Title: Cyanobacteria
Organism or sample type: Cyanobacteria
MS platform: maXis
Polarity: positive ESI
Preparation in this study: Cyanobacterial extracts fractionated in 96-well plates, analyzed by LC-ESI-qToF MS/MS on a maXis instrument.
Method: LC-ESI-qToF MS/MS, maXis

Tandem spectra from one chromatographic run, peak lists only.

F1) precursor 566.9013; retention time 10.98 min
- m/z 109.086 (163)
- m/z 122.121 (189)
- m/z 139.068 (200)
- m/z 157.040 (171)
- m/z 158.995 (438)
- m/z 219.162 (156)
- m/z 226.997 (943)
- m/z 229.001 (156)
- m/z 256.323 (167)
- m/z 266.336 (160)
- m/z 284.344 (160)
- m/z 285.352 (290)
- m/z 294.997 (386)
- m/z 295.320 (167)
- m/z 361.216 (204)
- m/z 362.998 (999)
- m/z 364.262 (200)
- m/z 430.997 (888)
- m/z 452.980 (163)
- m/z 453.378 (171)
- m/z 492.471 (171)
- m/z 498.310 (160)
- m/z 499.484 (156)
- m/z 521.079 (156)
- m/z 525.501 (215)
- m/z 564.437 (200)
- m/z 564.552 (178)
- m/z 564.725 (163)

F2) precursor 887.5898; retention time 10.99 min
- m/z 79.981 (78)
- m/z 158.996 (130)
- m/z 187.110 (75)
- m/z 226.999 (128)
- m/z 254.929 (69)
- m/z 317.275 (70)
- m/z 363.005 (76)
- m/z 373.344 (73)
- m/z 420.969 (76)
- m/z 455.407 (999)
- m/z 456.410 (144)
- m/z 462.349 (76)
- m/z 533.366 (109)
- m/z 560.503 (75)
- m/z 561.993 (84)
- m/z 570.847 (81)
- m/z 575.384 (128)
- m/z 593.402 (110)
- m/z 690.828 (75)
- m/z 809.700 (70)
- m/z 827.722 (194)
- m/z 828.717 (144)
- m/z 855.711 (93)
- m/z 857.709 (104)
- m/z 870.719 (79)
- m/z 884.770 (70)
- m/z 885.736 (99)
- m/z 885.794 (99)

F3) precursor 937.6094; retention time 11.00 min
- m/z 127.069 (168)
- m/z 218.966 (125)
- m/z 226.999 (298)
- m/z 258.121 (125)
- m/z 261.274 (128)
- m/z 357.211 (123)
- m/z 379.003 (128)
- m/z 392.964 (128)
- m/z 397.979 (128)
- m/z 431.010 (234)
- m/z 475.418 (133)
- m/z 510.494 (141)
- m/z 520.495 (123)
- m/z 522.704 (999)
- m/z 523.710 (365)
- m/z 524.716 (149)
- m/z 534.364 (123)
- m/z 546.460 (125)
- m/z 594.554 (123)
- m/z 635.002 (176)
- m/z 660.510 (277)
- m/z 661.506 (141)
- m/z 681.486 (269)
- m/z 775.694 (213)
- m/z 817.731 (133)
- m/z 870.924 (173)
- m/z 915.773 (149)
- m/z 918.570 (144)

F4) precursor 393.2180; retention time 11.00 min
- m/z 121.004 (420)
- m/z 133.110 (380)
- m/z 158.995 (999)
- m/z 176.917 (450)
- m/z 183.132 (370)
- m/z 201.079 (360)
- m/z 214.118 (480)
- m/z 244.285 (520)
- m/z 257.127 (440)
- m/z 325.266 (370)
- m/z 359.732 (480)
- m/z 391.281 (839)
- m/z 391.322 (350)
- m/z 391.454 (410)

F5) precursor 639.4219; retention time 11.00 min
- m/z 184.146 (485)
- m/z 204.181 (445)
- m/z 221.127 (415)
- m/z 226.998 (712)
- m/z 229.007 (396)
- m/z 249.175 (425)
- m/z 254.164 (455)
- m/z 275.213 (445)
- m/z 293.265 (465)
- m/z 320.926 (415)
- m/z 366.240 (415)
- m/z 367.158 (445)
- m/z 391.273 (485)
- m/z 419.230 (494)
- m/z 438.354 (475)
- m/z 440.286 (435)
- m/z 467.482 (504)
- m/z 557.372 (415)
- m/z 568.434 (494)
- m/z 569.434 (999)
- m/z 575.542 (455)
- m/z 590.508 (405)
- m/z 610.590 (514)
- m/z 617.555 (593)
- m/z 626.052 (534)
- m/z 636.558 (692)
- m/z 636.646 (425)
- m/z 637.573 (554)

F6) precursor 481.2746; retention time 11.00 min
- m/z 127.170 (228)
- m/z 140.169 (213)
- m/z 142.155 (203)
- m/z 148.034 (254)
- m/z 149.073 (254)
- m/z 158.148 (218)
- m/z 169.079 (254)
- m/z 197.130 (274)
- m/z 210.163 (324)
- m/z 223.207 (238)
- m/z 226.993 (203)
- m/z 259.158 (228)
- m/z 275.216 (213)
- m/z 275.328 (269)
- m/z 327.201 (182)
- m/z 349.261 (193)
- m/z 371.239 (274)
- m/z 401.449 (223)
- m/z 419.218 (193)
- m/z 433.429 (182)
- m/z 434.437 (187)
- m/z 441.386 (999)
- m/z 442.385 (269)
- m/z 450.489 (203)
- m/z 463.429 (187)
- m/z 465.552 (187)
- m/z 478.465 (218)
- m/z 479.471 (223)

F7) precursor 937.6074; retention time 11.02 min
- m/z 226.950 (445)
- m/z 248.209 (211)
- m/z 348.103 (201)
- m/z 359.936 (155)
- m/z 362.927 (264)
- m/z 373.939 (155)
- m/z 381.151 (165)
- m/z 395.086 (148)
- m/z 420.827 (175)
- m/z 487.128 (162)
- m/z 508.576 (195)
- m/z 508.661 (148)
- m/z 509.588 (346)
- m/z 522.592 (999)
- m/z 523.599 (627)
- m/z 531.243 (155)
- m/z 592.828 (148)
- m/z 605.412 (165)
- m/z 659.365 (462)
- m/z 666.821 (158)
- m/z 682.376 (155)
- m/z 743.443 (152)
- m/z 921.606 (171)
- m/z 933.536 (195)
- m/z 933.658 (185)
- m/z 934.569 (152)
- m/z 934.663 (343)
- m/z 935.551 (221)

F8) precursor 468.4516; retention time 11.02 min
- m/z 109.099 (308)
- m/z 119.049 (250)
- m/z 124.110 (256)
- m/z 129.987 (215)
- m/z 130.971 (226)
- m/z 155.103 (232)
- m/z 226.955 (267)
- m/z 230.008 (238)
- m/z 252.878 (261)
- m/z 264.116 (221)
- m/z 265.962 (999)
- m/z 284.299 (337)
- m/z 302.297 (256)
- m/z 308.326 (418)
- m/z 309.324 (232)
- m/z 337.161 (279)
- m/z 376.398 (273)
- m/z 409.387 (285)
- m/z 422.400 (790)
- m/z 423.401 (290)
- m/z 427.343 (226)
- m/z 434.055 (279)
- m/z 444.144 (238)
- m/z 465.280 (395)
- m/z 465.755 (226)
- m/z 466.231 (232)
- m/z 466.427 (267)
- m/z 466.531 (366)

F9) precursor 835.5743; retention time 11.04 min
- m/z 129.991 (190)
- m/z 200.949 (179)
- m/z 226.952 (999)
- m/z 233.152 (193)
- m/z 294.940 (179)
- m/z 302.993 (182)
- m/z 342.860 (193)
- m/z 362.932 (288)
- m/z 369.188 (182)
- m/z 442.300 (168)
- m/z 498.304 (197)
- m/z 498.907 (317)
- m/z 523.262 (193)
- m/z 523.594 (321)
- m/z 527.949 (190)
- m/z 566.889 (715)
- m/z 567.886 (241)
- m/z 579.317 (354)
- m/z 580.327 (179)
- m/z 584.406 (171)
- m/z 634.875 (478)
- m/z 635.426 (200)
- m/z 702.863 (324)
- m/z 767.543 (193)
- m/z 771.528 (405)
- m/z 772.541 (252)
- m/z 789.485 (204)
- m/z 831.531 (219)

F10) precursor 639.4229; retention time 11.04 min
- m/z 123.045 (401)
- m/z 125.118 (500)
- m/z 160.970 (480)
- m/z 188.065 (470)
- m/z 217.103 (392)
- m/z 226.947 (617)
- m/z 231.102 (597)
- m/z 244.121 (480)
- m/z 256.314 (548)
- m/z 265.960 (597)
- m/z 283.276 (548)
- m/z 301.173 (695)
- m/z 301.204 (401)
- m/z 324.312 (500)
- m/z 331.186 (529)
- m/z 359.192 (431)
- m/z 411.261 (451)
- m/z 427.273 (451)
- m/z 431.905 (441)
- m/z 471.385 (431)
- m/z 478.538 (451)
- m/z 569.315 (999)
- m/z 570.309 (783)
- m/z 620.667 (519)
- m/z 634.914 (597)
- m/z 636.409 (558)
- m/z 637.371 (500)
- m/z 637.438 (734)

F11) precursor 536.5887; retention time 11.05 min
- m/z 105.066 (271)
- m/z 122.095 (248)
- m/z 127.145 (266)
- m/z 159.037 (277)
- m/z 159.064 (254)
- m/z 187.070 (289)
- m/z 190.140 (300)
- m/z 197.972 (485)
- m/z 238.255 (329)
- m/z 255.120 (277)
- m/z 265.963 (855)
- m/z 270.303 (271)
- m/z 281.054 (254)
- m/z 284.161 (254)
- m/z 284.295 (999)
- m/z 285.333 (248)
- m/z 305.239 (381)
- m/z 326.347 (248)
- m/z 369.395 (283)
- m/z 388.761 (260)
- m/z 400.986 (329)
- m/z 401.937 (254)
- m/z 453.780 (497)
- m/z 458.924 (260)
- m/z 470.372 (462)
- m/z 471.809 (260)
- m/z 534.326 (404)
- m/z 534.556 (491)

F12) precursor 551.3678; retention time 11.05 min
- m/z 122.089 (461)
- m/z 166.132 (505)
- m/z 171.065 (472)
- m/z 184.886 (505)
- m/z 200.199 (450)
- m/z 218.069 (582)
- m/z 225.016 (461)
- m/z 226.952 (516)
- m/z 236.155 (428)
- m/z 298.345 (538)
- m/z 318.314 (406)
- m/z 325.154 (428)
- m/z 355.231 (472)
- m/z 362.936 (406)
- m/z 418.938 (428)
- m/z 481.261 (999)
- m/z 481.376 (483)
- m/z 482.257 (801)
- m/z 492.540 (439)
- m/z 503.244 (428)
- m/z 516.523 (450)
- m/z 520.312 (516)
- m/z 523.267 (516)
- m/z 532.532 (417)
- m/z 533.565 (768)
- m/z 535.417 (571)
- m/z 549.401 (725)
- m/z 549.488 (428)

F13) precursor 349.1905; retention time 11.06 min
- m/z 132.986 (336)
- m/z 149.019 (454)
- m/z 149.095 (481)
- m/z 160.128 (372)
- m/z 182.039 (336)
- m/z 213.081 (481)
- m/z 215.061 (390)
- m/z 346.407 (318)
- m/z 347.168 (999)
- m/z 347.215 (381)
- m/z 347.257 (345)

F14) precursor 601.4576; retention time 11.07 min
- m/z 171.094 (158)
- m/z 173.018 (144)
- m/z 173.080 (147)
- m/z 201.132 (154)
- m/z 226.948 (350)
- m/z 230.981 (151)
- m/z 235.095 (196)
- m/z 260.152 (231)
- m/z 279.192 (301)
- m/z 309.275 (158)
- m/z 317.187 (147)
- m/z 343.152 (277)
- m/z 349.281 (172)
- m/z 362.927 (333)
- m/z 364.914 (147)
- m/z 415.255 (144)
- m/z 464.128 (175)
- m/z 469.913 (161)
- m/z 488.288 (200)
- m/z 529.043 (151)
- m/z 535.457 (151)
- m/z 559.570 (147)
- m/z 582.854 (151)
- m/z 596.916 (151)
- m/z 598.426 (172)
- m/z 598.469 (144)
- m/z 598.578 (193)
- m/z 599.424 (999)

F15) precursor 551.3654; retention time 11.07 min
- m/z 122.097 (239)
- m/z 131.083 (250)
- m/z 173.131 (244)
- m/z 173.149 (239)
- m/z 186.087 (222)
- m/z 187.106 (239)
- m/z 200.101 (272)
- m/z 212.762 (244)
- m/z 226.952 (289)
- m/z 282.319 (239)
- m/z 294.934 (289)
- m/z 298.351 (239)
- m/z 306.311 (233)
- m/z 319.217 (244)
- m/z 357.188 (266)
- m/z 433.749 (228)
- m/z 469.206 (316)
- m/z 481.258 (999)
- m/z 481.311 (239)
- m/z 482.264 (494)
- m/z 492.532 (344)
- m/z 518.326 (250)
- m/z 520.803 (244)
- m/z 527.296 (328)
- m/z 547.327 (250)
- m/z 548.342 (244)
- m/z 549.256 (255)
- m/z 549.308 (500)

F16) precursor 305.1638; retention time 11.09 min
- m/z 172.096 (508)
- m/z 206.964 (678)
- m/z 221.155 (428)
- m/z 260.898 (428)
- m/z 281.037 (366)
- m/z 286.236 (312)
- m/z 303.101 (999)
- m/z 303.141 (785)

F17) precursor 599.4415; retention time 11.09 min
- m/z 90.977 (281)
- m/z 107.049 (192)
- m/z 151.131 (201)
- m/z 158.963 (423)
- m/z 168.891 (214)
- m/z 173.081 (259)
- m/z 213.163 (218)
- m/z 226.951 (999)
- m/z 226.991 (205)
- m/z 265.956 (232)
- m/z 274.149 (236)
- m/z 279.195 (339)
- m/z 291.190 (299)
- m/z 294.934 (330)
- m/z 302.866 (267)
- m/z 312.258 (236)
- m/z 330.876 (192)
- m/z 331.175 (196)
- m/z 343.229 (281)
- m/z 345.240 (218)
- m/z 362.927 (352)
- m/z 394.734 (196)
- m/z 529.314 (250)
- m/z 531.322 (227)
- m/z 561.453 (334)
- m/z 595.381 (218)
- m/z 596.386 (918)
- m/z 597.390 (459)

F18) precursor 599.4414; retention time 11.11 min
- m/z 129.979 (252)
- m/z 158.952 (247)
- m/z 226.937 (741)
- m/z 240.998 (213)
- m/z 245.046 (218)
- m/z 255.876 (208)
- m/z 259.088 (267)
- m/z 269.287 (223)
- m/z 274.144 (247)
- m/z 279.175 (796)
- m/z 294.926 (326)
- m/z 295.170 (227)
- m/z 311.129 (227)
- m/z 311.231 (242)
- m/z 343.201 (638)
- m/z 362.905 (316)
- m/z 461.344 (292)
- m/z 492.535 (242)
- m/z 535.344 (223)
- m/z 553.060 (247)
- m/z 553.327 (218)
- m/z 558.520 (336)
- m/z 560.961 (223)
- m/z 563.339 (242)
- m/z 596.351 (999)
- m/z 596.565 (227)
- m/z 596.601 (326)
- m/z 597.350 (361)

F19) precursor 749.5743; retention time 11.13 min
- m/z 226.938 (109)
- m/z 285.227 (55)
- m/z 301.227 (36)
- m/z 343.204 (45)
- m/z 362.902 (40)
- m/z 429.184 (37)
- m/z 469.246 (170)
- m/z 470.250 (56)
- m/z 519.262 (60)
- m/z 520.265 (65)
- m/z 623.446 (47)
- m/z 641.451 (46)
- m/z 695.473 (90)
- m/z 710.334 (37)
- m/z 711.478 (46)
- m/z 713.495 (246)
- m/z 714.494 (159)
- m/z 715.494 (68)
- m/z 731.501 (169)
- m/z 732.502 (133)
- m/z 733.515 (45)
- m/z 745.794 (39)
- m/z 746.476 (84)
- m/z 746.796 (243)
- m/z 747.366 (48)
- m/z 747.456 (999)
- m/z 747.579 (47)
- m/z 747.804 (148)

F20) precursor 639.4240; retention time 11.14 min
- m/z 133.075 (518)
- m/z 158.957 (607)
- m/z 200.941 (746)
- m/z 209.147 (544)
- m/z 217.146 (544)
- m/z 226.935 (518)
- m/z 247.154 (670)
- m/z 249.129 (607)
- m/z 255.216 (645)
- m/z 255.274 (544)
- m/z 265.123 (544)
- m/z 283.244 (999)
- m/z 300.959 (569)
- m/z 412.207 (569)
- m/z 467.335 (556)
- m/z 481.230 (733)
- m/z 493.506 (544)
- m/z 537.532 (708)
- m/z 569.274 (670)
- m/z 570.288 (809)
- m/z 602.553 (531)
- m/z 606.326 (708)
- m/z 611.335 (657)
- m/z 620.626 (632)
- m/z 634.842 (544)
- m/z 636.391 (822)
- m/z 637.348 (847)
- m/z 637.855 (670)

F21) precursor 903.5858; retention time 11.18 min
- m/z 226.968 (541)
- m/z 430.944 (152)
- m/z 460.258 (207)
- m/z 461.261 (214)
- m/z 487.286 (178)
- m/z 492.290 (314)
- m/z 493.291 (170)
- m/z 505.261 (171)
- m/z 519.276 (520)
- m/z 520.283 (980)
- m/z 521.289 (544)
- m/z 522.295 (180)
- m/z 533.297 (166)
- m/z 547.318 (284)
- m/z 548.322 (227)
- m/z 575.309 (291)
- m/z 593.324 (339)
- m/z 594.323 (153)
- m/z 606.331 (999)
- m/z 607.330 (576)
- m/z 635.331 (347)
- m/z 636.336 (175)
- m/z 661.355 (265)
- m/z 703.400 (226)
- m/z 852.575 (162)
- m/z 884.601 (194)
- m/z 886.630 (180)
- m/z 901.617 (463)

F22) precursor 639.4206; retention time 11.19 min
- m/z 133.095 (398)
- m/z 142.070 (414)
- m/z 149.150 (343)
- m/z 165.023 (343)
- m/z 175.088 (460)
- m/z 209.182 (414)
- m/z 223.195 (390)
- m/z 226.966 (312)
- m/z 230.111 (312)
- m/z 261.156 (390)
- m/z 265.980 (936)
- m/z 311.948 (351)
- m/z 322.887 (320)
- m/z 387.314 (328)
- m/z 409.363 (320)
- m/z 437.180 (343)
- m/z 471.375 (320)
- m/z 507.436 (343)
- m/z 513.340 (367)
- m/z 525.510 (359)
- m/z 569.364 (999)
- m/z 569.422 (445)
- m/z 570.364 (390)
- m/z 578.358 (320)
- m/z 599.460 (414)
- m/z 636.454 (507)
- m/z 637.390 (445)
- m/z 637.470 (538)

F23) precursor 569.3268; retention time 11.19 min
- m/z 96.997 (193)
- m/z 158.975 (332)
- m/z 219.152 (153)
- m/z 220.107 (185)
- m/z 226.967 (999)
- m/z 271.130 (225)
- m/z 292.286 (153)
- m/z 294.961 (250)
- m/z 295.124 (175)
- m/z 301.192 (185)
- m/z 311.182 (160)
- m/z 324.735 (153)
- m/z 360.875 (164)
- m/z 362.951 (389)
- m/z 405.202 (157)
- m/z 430.953 (332)
- m/z 494.410 (207)
- m/z 506.486 (182)
- m/z 519.400 (171)
- m/z 524.595 (193)
- m/z 526.597 (153)
- m/z 529.542 (153)
- m/z 535.352 (157)
- m/z 537.599 (268)
- m/z 566.846 (182)
- m/z 567.282 (264)
- m/z 567.319 (239)
- m/z 567.645 (428)

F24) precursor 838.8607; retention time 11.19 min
- m/z 158.974 (235)
- m/z 173.088 (115)
- m/z 226.967 (999)
- m/z 265.982 (152)
- m/z 266.263 (101)
- m/z 293.063 (109)
- m/z 301.018 (105)
- m/z 325.891 (95)
- m/z 362.959 (168)
- m/z 402.981 (99)
- m/z 412.943 (101)
- m/z 423.358 (125)
- m/z 430.278 (95)
- m/z 430.948 (200)
- m/z 526.245 (101)
- m/z 566.924 (156)
- m/z 584.905 (101)
- m/z 634.920 (115)
- m/z 635.928 (117)
- m/z 702.910 (206)
- m/z 703.918 (156)
- m/z 705.525 (103)
- m/z 767.600 (95)
- m/z 771.537 (285)
- m/z 772.552 (117)
- m/z 812.425 (113)
- m/z 836.564 (97)
- m/z 836.657 (123)

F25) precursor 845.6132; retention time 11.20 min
- m/z 172.984 (59)
- m/z 183.070 (57)
- m/z 197.993 (69)
- m/z 205.157 (64)
- m/z 214.976 (59)
- m/z 226.963 (158)
- m/z 253.275 (56)
- m/z 268.981 (63)
- m/z 311.948 (56)
- m/z 320.902 (70)
- m/z 362.987 (61)
- m/z 417.376 (60)
- m/z 438.535 (106)
- m/z 537.962 (59)
- m/z 555.920 (60)
- m/z 562.401 (60)
- m/z 605.454 (56)
- m/z 629.980 (59)
- m/z 681.467 (91)
- m/z 747.512 (59)
- m/z 792.089 (68)
- m/z 813.365 (87)
- m/z 841.641 (99)
- m/z 842.576 (57)
- m/z 842.679 (59)
- m/z 843.446 (59)
- m/z 843.574 (119)
- m/z 843.656 (999)

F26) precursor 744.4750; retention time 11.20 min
- m/z 112.094 (180)
- m/z 139.931 (171)
- m/z 200.968 (141)
- m/z 211.218 (141)
- m/z 226.964 (199)
- m/z 255.996 (141)
- m/z 285.264 (262)
- m/z 311.256 (138)
- m/z 331.198 (156)
- m/z 335.280 (229)
- m/z 345.246 (187)
- m/z 380.287 (141)
- m/z 396.348 (156)
- m/z 432.308 (178)
- m/z 461.454 (169)
- m/z 469.311 (999)
- m/z 470.314 (226)
- m/z 519.335 (523)
- m/z 521.362 (165)
- m/z 552.906 (153)
- m/z 579.550 (180)
- m/z 585.495 (141)
- m/z 598.456 (147)
- m/z 713.586 (171)
- m/z 729.569 (141)
- m/z 731.618 (199)
- m/z 740.562 (147)
- m/z 741.550 (202)

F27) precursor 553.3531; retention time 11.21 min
- m/z 129.997 (27)
- m/z 136.122 (38)
- m/z 137.101 (30)
- m/z 183.107 (35)
- m/z 190.135 (30)
- m/z 199.112 (30)
- m/z 209.033 (43)
- m/z 215.098 (30)
- m/z 225.048 (29)
- m/z 295.199 (27)
- m/z 327.261 (28)
- m/z 334.200 (36)
- m/z 361.254 (27)
- m/z 369.217 (32)
- m/z 441.247 (128)
- m/z 494.403 (68)
- m/z 495.410 (37)
- m/z 497.314 (999)
- m/z 498.319 (400)
- m/z 499.326 (92)
- m/z 500.341 (34)
- m/z 502.144 (28)
- m/z 514.227 (28)
- m/z 516.384 (37)
- m/z 550.589 (33)
- m/z 550.666 (60)
- m/z 551.399 (354)
- m/z 551.668 (41)

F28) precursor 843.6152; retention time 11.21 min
- m/z 219.169 (403)
- m/z 226.969 (999)
- m/z 265.978 (613)
- m/z 266.200 (403)
- m/z 273.708 (447)
- m/z 313.309 (403)
- m/z 315.130 (438)
- m/z 338.086 (394)
- m/z 346.152 (438)
- m/z 354.913 (456)
- m/z 362.946 (718)
- m/z 371.185 (429)
- m/z 422.309 (473)
- m/z 443.347 (403)
- m/z 482.838 (421)
- m/z 489.328 (385)
- m/z 509.310 (412)
- m/z 540.951 (403)
- m/z 541.396 (447)
- m/z 674.397 (403)
- m/z 679.130 (421)
- m/z 781.596 (438)
- m/z 786.573 (394)
- m/z 788.383 (421)
- m/z 811.616 (412)
- m/z 815.124 (403)
- m/z 839.638 (403)
- m/z 840.758 (561)

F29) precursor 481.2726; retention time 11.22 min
- m/z 134.111 (240)
- m/z 151.035 (179)
- m/z 176.124 (189)
- m/z 177.126 (207)
- m/z 179.153 (221)
- m/z 242.306 (207)
- m/z 258.140 (221)
- m/z 258.307 (193)
- m/z 275.172 (193)
- m/z 276.074 (179)
- m/z 315.185 (207)
- m/z 349.247 (236)
- m/z 371.761 (184)
- m/z 383.254 (179)
- m/z 391.232 (174)
- m/z 395.167 (207)
- m/z 410.228 (184)
- m/z 417.923 (217)
- m/z 433.375 (254)
- m/z 441.330 (999)
- m/z 441.369 (184)
- m/z 442.327 (231)
- m/z 443.329 (198)
- m/z 446.387 (184)
- m/z 462.463 (179)
- m/z 462.527 (212)
- m/z 478.405 (198)
- m/z 479.219 (189)

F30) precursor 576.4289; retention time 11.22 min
- m/z 135.125 (114)
- m/z 156.146 (175)
- m/z 158.971 (102)
- m/z 245.077 (108)
- m/z 251.066 (196)
- m/z 251.106 (104)
- m/z 286.257 (194)
- m/z 307.129 (603)
- m/z 308.137 (183)
- m/z 338.767 (102)
- m/z 363.195 (626)
- m/z 364.200 (231)
- m/z 407.221 (152)
- m/z 419.266 (241)
- m/z 425.230 (114)
- m/z 441.331 (121)
- m/z 475.329 (710)
- m/z 476.334 (448)
- m/z 476.400 (104)
- m/z 520.390 (999)
- m/z 521.394 (514)
- m/z 522.426 (181)
- m/z 560.621 (106)
- m/z 573.388 (135)
- m/z 573.472 (129)
- m/z 574.584 (144)
- m/z 574.653 (100)
- m/z 576.428 (104)
